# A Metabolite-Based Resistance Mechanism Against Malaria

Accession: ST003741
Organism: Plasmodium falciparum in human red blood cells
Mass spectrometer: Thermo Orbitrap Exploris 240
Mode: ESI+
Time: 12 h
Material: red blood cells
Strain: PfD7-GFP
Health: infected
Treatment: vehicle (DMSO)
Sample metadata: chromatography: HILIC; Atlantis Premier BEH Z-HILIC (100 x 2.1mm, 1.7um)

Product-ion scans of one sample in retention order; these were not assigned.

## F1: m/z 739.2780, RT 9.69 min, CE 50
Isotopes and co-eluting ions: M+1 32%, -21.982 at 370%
<mzs>261.0876 263.0842 262.0904 157.1337</mzs>
<intensities>100 38 16 5</intensities>

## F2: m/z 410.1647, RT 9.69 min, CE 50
<mzs>239.1063 54.7790 82.7134 87.9297 244.8024 51.1246 129.7602</mzs>
<intensities>100 25 24 23 22 21 20</intensities>

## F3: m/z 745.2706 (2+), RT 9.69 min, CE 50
<mzs>161.7262 306.9568</mzs>
<intensities>100 94</intensities>

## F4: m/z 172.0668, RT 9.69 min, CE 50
<mzs>77.0275 60.0567 107.5937 87.8429 60.2217 107.3541 78.6276 59.2316 93.8028 79.8023</mzs>
<intensities>100 69 30 29 28 28 27 27 27 24</intensities>

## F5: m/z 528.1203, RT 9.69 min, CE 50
<mzs>151.5302 249.9966 83.9832 92.8046 115.6104</mzs>
<intensities>100 86 86 80 79</intensities>

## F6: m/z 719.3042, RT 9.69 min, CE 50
<mzs>239.1055 241.1048 240.1094 131.1180</mzs>
<intensities>100 83 42 37</intensities>

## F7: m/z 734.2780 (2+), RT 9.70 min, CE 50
<mzs>239.1057 515.1514 277.0524 228.4222 295.0633 318.0801 516.1465 618.0721 366.3589 196.9432</mzs>
<intensities>100 70 44 9 8 7 7 7 6 6</intensities>

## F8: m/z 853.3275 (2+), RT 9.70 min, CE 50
<mzs>239.1058 277.0603 515.1568 152.0361 237.8636 440.4501 223.7191 760.3035 184.8194 915.1319 500.5824 792.9709</mzs>
<intensities>100 48 10 6 5 5 5 5 4 4 4 4</intensities>

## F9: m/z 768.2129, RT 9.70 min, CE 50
<mzs>292.0222 262.0073 530.1192 293.0255 157.1339 448.1423 500.1061 499.1052 514.6140 287.7498</mzs>
<intensities>100 77 69 58 55 37 33 21 20 18</intensities>

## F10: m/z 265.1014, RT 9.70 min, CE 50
<mzs>247.0921 114.0723 194.0157 172.8193</mzs>
<intensities>100 32 9 8</intensities>

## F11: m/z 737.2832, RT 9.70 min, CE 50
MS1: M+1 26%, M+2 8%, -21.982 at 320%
<mzs>261.0879 263.0848 262.0904 264.0881 189.0118 592.3122 166.1491 166.7924 124.1344</mzs>
<intensities>100 46 43 18 7 6 6 5 5</intensities>

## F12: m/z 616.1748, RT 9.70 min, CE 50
<mzs>498.1481 616.1758 497.1420 557.1619 239.1048 156.9793 355.7622</mzs>
<intensities>100 100 67 60 50 20 18</intensities>

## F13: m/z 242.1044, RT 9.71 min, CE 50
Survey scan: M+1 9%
<mzs>131.1181 70.0652 88.0754 50.0354</mzs>
<intensities>100 82 50 33</intensities>

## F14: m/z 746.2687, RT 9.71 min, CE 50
<mzs>261.0882 222.4190 220.2710</mzs>
<intensities>100 73 70</intensities>

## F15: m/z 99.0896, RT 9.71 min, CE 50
<mzs>58.9994 44.0100 66.4329</mzs>
<intensities>100 96 95</intensities>

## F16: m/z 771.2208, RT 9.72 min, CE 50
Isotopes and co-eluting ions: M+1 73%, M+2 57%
<mzs>295.0252 533.1236 293.0098 336.0522</mzs>
<intensities>100 24 7 7</intensities>

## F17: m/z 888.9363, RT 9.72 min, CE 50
<mzs>338.1103 364.4913 160.1018</mzs>
<intensities>100 100 95</intensities>

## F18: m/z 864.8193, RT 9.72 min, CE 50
<mzs>261.0880 277.0604 774.1417 636.1007 114.0714</mzs>
<intensities>100 56 15 14 11</intensities>

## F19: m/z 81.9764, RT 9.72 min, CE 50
<mzs>56.9900 55.7957 45.5041 60.2984</mzs>
<intensities>100 96 92 85</intensities>

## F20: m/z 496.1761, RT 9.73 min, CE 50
<mzs>277.0508 239.1064 341.1681 300.1254 315.2695 350.3850 189.0534</mzs>
<intensities>100 81 55 46 44 42 41</intensities>

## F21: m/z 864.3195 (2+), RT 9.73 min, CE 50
<mzs>261.0866 277.0629 828.0814 182.9936 205.5267 175.4233</mzs>
<intensities>100 45 16 15 14 14</intensities>

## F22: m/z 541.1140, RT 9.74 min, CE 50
<mzs>303.0163 541.1174 128.0946 272.9696 300.9982 406.1966</mzs>
<intensities>100 17 16 13 12 8</intensities>

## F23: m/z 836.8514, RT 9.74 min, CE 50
<mzs>239.1062 311.2281 100.5672 290.4805</mzs>
<intensities>100 37 35 33</intensities>

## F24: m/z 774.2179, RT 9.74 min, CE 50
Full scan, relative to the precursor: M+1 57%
<mzs>297.0213 296.0233 298.0215 536.1209 535.1307 126.9589</mzs>
<intensities>100 87 75 45 14 12</intensities>

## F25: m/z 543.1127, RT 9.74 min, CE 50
<mzs>305.0143 543.1158 432.2835 382.3729 163.1418 523.5998 92.9465 244.9580 304.0225 141.1857</mzs>
<intensities>100 20 16 14 14 13 13 12 12 12</intensities>

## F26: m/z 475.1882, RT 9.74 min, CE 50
<mzs>133.2179 205.6709 70.1346</mzs>
<intensities>100 96 92</intensities>

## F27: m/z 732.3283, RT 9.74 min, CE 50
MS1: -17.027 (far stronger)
<mzs>246.7425 391.1575 182.9623 164.9964 720.1656 193.0952</mzs>
<intensities>100 93 80 74 72 69</intensities>

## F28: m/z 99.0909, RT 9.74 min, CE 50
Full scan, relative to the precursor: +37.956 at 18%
<mzs>99.0917 83.1130 73.9124 73.0855 61.9052 80.8691 51.0741 63.9964 51.9317 50.0184 49.9920 86.0447</mzs>
<intensities>100 89 77 74 73 72 70 69 65 61 61 59</intensities>

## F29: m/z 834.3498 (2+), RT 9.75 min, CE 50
<mzs>239.1058 477.2051 203.5546 239.1364</mzs>
<intensities>100 5 4 4</intensities>

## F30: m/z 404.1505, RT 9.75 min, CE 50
<mzs>239.1069 74.0237 228.4281 228.9225 134.4360 75.5686</mzs>
<intensities>100 28 27 26 24 22</intensities>

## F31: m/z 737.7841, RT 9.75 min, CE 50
<mzs>261.0876 262.0908 157.1334</mzs>
<intensities>100 6 4</intensities>

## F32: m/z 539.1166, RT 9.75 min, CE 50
<mzs>301.0186 299.0056 128.0944 539.1194 301.0579 270.9712 82.8848 183.0388</mzs>
<intensities>100 14 13 13 7 6 4 4</intensities>

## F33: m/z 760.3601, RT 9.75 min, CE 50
<mzs>239.1064 283.0704 515.1143 178.1300 222.8312 127.1428</mzs>
<intensities>100 59 29 29 25 25</intensities>

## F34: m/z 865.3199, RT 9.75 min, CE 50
<mzs>261.0877 277.0623 106.0056 502.4993 367.0764</mzs>
<intensities>100 48 14 13 13</intensities>

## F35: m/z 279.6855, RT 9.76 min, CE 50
<mzs>206.1515 121.4843 100.0151 158.3257 59.6972 268.5223 51.8555 175.9961 119.6164 86.3238</mzs>
<intensities>100 93 87 86 85 84 75 75 74 74</intensities>

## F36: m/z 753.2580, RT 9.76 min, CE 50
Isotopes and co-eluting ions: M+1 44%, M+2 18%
<mzs>277.0611 515.1505</mzs>
<intensities>100 12</intensities>

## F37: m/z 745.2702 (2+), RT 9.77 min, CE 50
<mzs>261.0874 277.0599 1008.4420 228.4361 741.8463 188.5023 182.3152</mzs>
<intensities>100 44 40 29 29 26 26</intensities>

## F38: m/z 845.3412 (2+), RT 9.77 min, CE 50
<mzs>239.1051 261.0878 207.4035 244.7704 215.5181 499.1781 441.2036 897.0724 1014.2322 380.4209</mzs>
<intensities>100 97 15 14 14 13 13 13 12 11</intensities>

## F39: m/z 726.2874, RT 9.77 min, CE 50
<mzs>239.1067 261.0764 88.9766 558.5359 397.7612 337.9133</mzs>
<intensities>100 83 41 41 38 38</intensities>

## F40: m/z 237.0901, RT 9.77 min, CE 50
<mzs>128.0948 174.1539 121.8516 157.1140 60.0367</mzs>
<intensities>100 37 36 34 31</intensities>

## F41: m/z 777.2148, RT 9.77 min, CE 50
<mzs>301.0171 733.8097 268.1470 155.0691 161.1429</mzs>
<intensities>100 56 52 48 48</intensities>

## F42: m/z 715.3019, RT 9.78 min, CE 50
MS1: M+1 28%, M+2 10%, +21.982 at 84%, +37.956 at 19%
<mzs>239.1058 131.1178 88.0756</mzs>
<intensities>100 11 4</intensities>

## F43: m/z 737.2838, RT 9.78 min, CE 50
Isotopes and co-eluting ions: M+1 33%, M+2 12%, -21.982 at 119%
<mzs>261.0876 157.1332</mzs>
<intensities>100 4</intensities>

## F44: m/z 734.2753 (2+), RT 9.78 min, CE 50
<mzs>239.1055 515.1522 277.0531 295.0625 163.8671 784.2236 664.0729</mzs>
<intensities>100 61 56 13 9 8 7</intensities>

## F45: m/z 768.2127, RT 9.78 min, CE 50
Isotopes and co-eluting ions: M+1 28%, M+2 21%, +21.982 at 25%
<mzs>292.0269 262.0066 530.1216 293.0262 157.1333 430.7487 329.3987 113.1369 87.0933 317.8249</mzs>
<intensities>100 65 61 47 44 25 24 24 23 22</intensities>

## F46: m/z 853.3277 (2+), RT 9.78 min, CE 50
<mzs>239.1061 277.0600 515.1554 165.0252 470.5585 209.3045 597.7332 408.7151</mzs>
<intensities>100 56 11 9 8 8 8 7</intensities>

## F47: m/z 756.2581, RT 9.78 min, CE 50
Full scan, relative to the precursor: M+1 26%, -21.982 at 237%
<mzs>279.0573 277.0610 181.8637 280.0606 153.1088 108.1339 95.0512</mzs>
<intensities>100 98 68 66 61 59 58</intensities>

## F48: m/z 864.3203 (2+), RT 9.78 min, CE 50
<mzs>261.0891 277.0617 267.0857 228.4238 257.0800 161.2212</mzs>
<intensities>100 44 20 18 17 15</intensities>

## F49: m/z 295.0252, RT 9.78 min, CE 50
<mzs>295.0247 238.4651 199.9522 116.5580 82.5992</mzs>
<intensities>100 13 11 11 11</intensities>

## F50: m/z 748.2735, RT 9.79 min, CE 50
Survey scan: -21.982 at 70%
<mzs>283.0695 261.0886 419.1071 143.1707 363.9740</mzs>
<intensities>100 98 27 26 23</intensities>

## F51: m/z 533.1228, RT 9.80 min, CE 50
<mzs>295.0253 336.0509 533.1240</mzs>
<intensities>100 7 5</intensities>

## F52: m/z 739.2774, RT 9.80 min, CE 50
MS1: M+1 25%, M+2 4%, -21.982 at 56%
<mzs>261.0878 263.0844 262.0912 157.1335</mzs>
<intensities>100 42 20 5</intensities>

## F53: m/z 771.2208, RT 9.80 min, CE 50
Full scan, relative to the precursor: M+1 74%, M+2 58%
<mzs>295.0251 533.1249 293.0099 336.0530 264.9774</mzs>
<intensities>100 20 6 5 5</intensities>

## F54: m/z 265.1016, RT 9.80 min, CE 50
<mzs>247.0916 114.0719 141.5585 77.5775 79.7640 108.4574</mzs>
<intensities>100 18 12 12 11 11</intensities>

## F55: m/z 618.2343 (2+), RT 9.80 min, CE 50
<mzs>261.0886 430.0604 141.7478 321.2588 596.1512 833.9078 587.3612 647.7645 451.8427</mzs>
<intensities>100 41 35 35 32 31 30 29 29</intensities>

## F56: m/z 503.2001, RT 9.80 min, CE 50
<mzs>247.0916 239.1066 263.0878 89.9968 161.0099</mzs>
<intensities>100 34 20 12 12</intensities>

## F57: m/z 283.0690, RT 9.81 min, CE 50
<mzs>239.1058 283.0695 131.1176 88.0757</mzs>
<intensities>100 17 11 5</intensities>

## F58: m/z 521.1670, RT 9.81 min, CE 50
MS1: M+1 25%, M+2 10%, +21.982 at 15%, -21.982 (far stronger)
<mzs>283.0697 261.0876</mzs>
<intensities>100 7</intensities>

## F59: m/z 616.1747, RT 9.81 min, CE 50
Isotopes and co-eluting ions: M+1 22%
<mzs>616.1764 557.1647 498.1504 497.1471 483.1248 255.2157 70.0570</mzs>
<intensities>100 76 71 46 12 8 7</intensities>

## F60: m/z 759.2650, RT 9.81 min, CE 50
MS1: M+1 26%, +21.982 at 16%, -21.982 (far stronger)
<mzs>283.0696 261.0876</mzs>
<intensities>100 10</intensities>

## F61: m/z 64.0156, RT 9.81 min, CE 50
<mzs>43.5126 42.0176 48.6141 48.5155 53.7577 51.3300 41.7058 43.3554 58.6852 47.3820 52.1860 61.0239 49.9152 54.5476</mzs>
<intensities>100 94 93 91 88 88 88 87 86 85 85 83 81 79</intensities>

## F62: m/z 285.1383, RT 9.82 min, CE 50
<mzs>241.1042 240.1093 88.0756 239.1053 194.2497 121.8398 187.8601</mzs>
<intensities>100 90 33 30 27 26 25</intensities>

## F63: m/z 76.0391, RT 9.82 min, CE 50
<mzs>76.0394 48.5997</mzs>
<intensities>100 46</intensities>

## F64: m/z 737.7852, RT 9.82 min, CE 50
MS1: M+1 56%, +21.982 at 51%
<mzs>261.0877 262.0924</mzs>
<intensities>100 6</intensities>

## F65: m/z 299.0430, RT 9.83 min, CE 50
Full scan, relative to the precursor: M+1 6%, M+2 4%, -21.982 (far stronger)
<mzs>299.0457 59.0605 84.8811 110.8398 64.8718</mzs>
<intensities>100 29 24 21 20</intensities>

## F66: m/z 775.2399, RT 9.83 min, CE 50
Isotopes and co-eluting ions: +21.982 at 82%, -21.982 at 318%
<mzs>299.0447 318.1656 419.9623</mzs>
<intensities>100 50 42</intensities>

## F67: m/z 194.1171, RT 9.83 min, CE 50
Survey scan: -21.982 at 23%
<mzs>135.0441 194.1166 58.0651 107.0491</mzs>
<intensities>100 59 27 14</intensities>

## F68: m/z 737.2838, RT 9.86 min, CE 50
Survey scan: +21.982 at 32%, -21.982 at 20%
<mzs>297.2976 390.8237 361.8836 674.7101 261.0873 232.0764 147.8951 618.5162</mzs>
<intensities>100 99 97 96 93 89 89 84</intensities>

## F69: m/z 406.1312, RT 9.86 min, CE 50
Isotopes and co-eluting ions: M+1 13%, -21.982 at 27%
<mzs>406.1345 53.0700 85.6015 62.0257</mzs>
<intensities>100 21 21 18</intensities>

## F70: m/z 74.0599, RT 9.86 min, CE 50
<mzs>46.0650 74.0602</mzs>
<intensities>100 7</intensities>

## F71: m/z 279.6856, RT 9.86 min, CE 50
<mzs>279.6855 58.0652 96.9599 150.4440 93.9755 74.1834</mzs>
<intensities>100 71 49 40 39 38</intensities>

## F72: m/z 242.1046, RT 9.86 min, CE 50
<mzs>242.1062 62.9602 105.9527 165.0555</mzs>
<intensities>100 53 53 51</intensities>

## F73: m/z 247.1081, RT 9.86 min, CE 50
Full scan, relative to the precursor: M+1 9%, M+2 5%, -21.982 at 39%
<mzs>247.1099 144.9934 60.0046 242.7280 190.0495 113.9543 58.0544</mzs>
<intensities>100 86 45 39 39 36 35</intensities>

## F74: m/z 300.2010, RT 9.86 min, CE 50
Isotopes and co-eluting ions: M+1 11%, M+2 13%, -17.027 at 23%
<mzs>203.2530 78.9055 69.3233 65.7209</mzs>
<intensities>100 96 89 89</intensities>

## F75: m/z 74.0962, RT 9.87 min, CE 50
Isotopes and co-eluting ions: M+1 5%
<mzs>74.0964 46.0650</mzs>
<intensities>100 11</intensities>

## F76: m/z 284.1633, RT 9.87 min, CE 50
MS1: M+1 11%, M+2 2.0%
<mzs>239.1057 91.7219 133.8867 62.6845 82.5064 70.9086 56.7617</mzs>
<intensities>100 29 28 28 27 25 25</intensities>

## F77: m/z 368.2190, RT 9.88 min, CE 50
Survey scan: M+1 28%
<mzs>236.2546 54.9647 313.6682 88.0972</mzs>
<intensities>100 83 81 77</intensities>

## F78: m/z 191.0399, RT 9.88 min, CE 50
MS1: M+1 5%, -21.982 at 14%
<mzs>191.0402 105.9624 100.8932 61.3121 54.1412 54.3936</mzs>
<intensities>100 24 20 19 17 16</intensities>

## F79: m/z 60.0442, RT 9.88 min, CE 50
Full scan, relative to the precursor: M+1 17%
<mzs>60.0443 43.0178 42.0338</mzs>
<intensities>100 31 2</intensities>

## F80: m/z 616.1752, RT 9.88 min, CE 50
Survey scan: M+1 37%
<mzs>558.1685 499.1541 498.1436 232.9813 328.8373 93.0002 336.9769</mzs>
<intensities>100 99 79 30 27 23 23</intensities>

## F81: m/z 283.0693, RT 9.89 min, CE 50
<mzs>283.0692 239.1055 80.0639 140.9592</mzs>
<intensities>100 91 16 14</intensities>

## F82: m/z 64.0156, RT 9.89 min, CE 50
<mzs>50.9071 59.1528</mzs>
<intensities>100 82</intensities>

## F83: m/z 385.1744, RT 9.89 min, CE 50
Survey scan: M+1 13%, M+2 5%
<mzs>239.1065 64.5629 177.7160 258.6552 310.1647 94.8486</mzs>
<intensities>100 50 47 46 43 40</intensities>

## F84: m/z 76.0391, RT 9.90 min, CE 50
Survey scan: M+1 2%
<mzs>76.0394 41.3163</mzs>
<intensities>100 28</intensities>

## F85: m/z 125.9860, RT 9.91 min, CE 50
<mzs>108.0440 42.1497 50.6049 66.4934</mzs>
<intensities>100 81 77 73</intensities>

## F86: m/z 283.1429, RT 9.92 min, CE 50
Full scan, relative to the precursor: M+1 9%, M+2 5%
<mzs>239.1060 186.6848 60.7213 74.2689 73.6923 184.4418 74.5531 109.4935</mzs>
<intensities>100 27 27 24 24 23 23 22</intensities>

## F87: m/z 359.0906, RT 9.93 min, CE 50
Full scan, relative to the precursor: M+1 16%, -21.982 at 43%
<mzs>191.0400 165.7954 348.2333 342.1808 124.9051 173.0301</mzs>
<intensities>100 8 7 7 7 6</intensities>

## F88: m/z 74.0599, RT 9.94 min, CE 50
<mzs>46.0650 74.0599</mzs>
<intensities>100 5</intensities>

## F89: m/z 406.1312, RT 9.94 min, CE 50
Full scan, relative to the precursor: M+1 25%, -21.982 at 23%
<mzs>65.2030 108.3039 168.3663 54.3249 87.1036 72.1077</mzs>
<intensities>100 99 95 92 92 87</intensities>

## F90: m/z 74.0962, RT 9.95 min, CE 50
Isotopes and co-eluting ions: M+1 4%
<mzs>74.0963 46.0650</mzs>
<intensities>100 11</intensities>

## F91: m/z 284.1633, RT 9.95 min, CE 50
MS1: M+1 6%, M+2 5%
<mzs>99.4116 239.1065 113.6805 216.8855 203.2886 58.4127 103.4971 51.6955 121.5926</mzs>
<intensities>100 91 86 85 84 83 81 81 78</intensities>
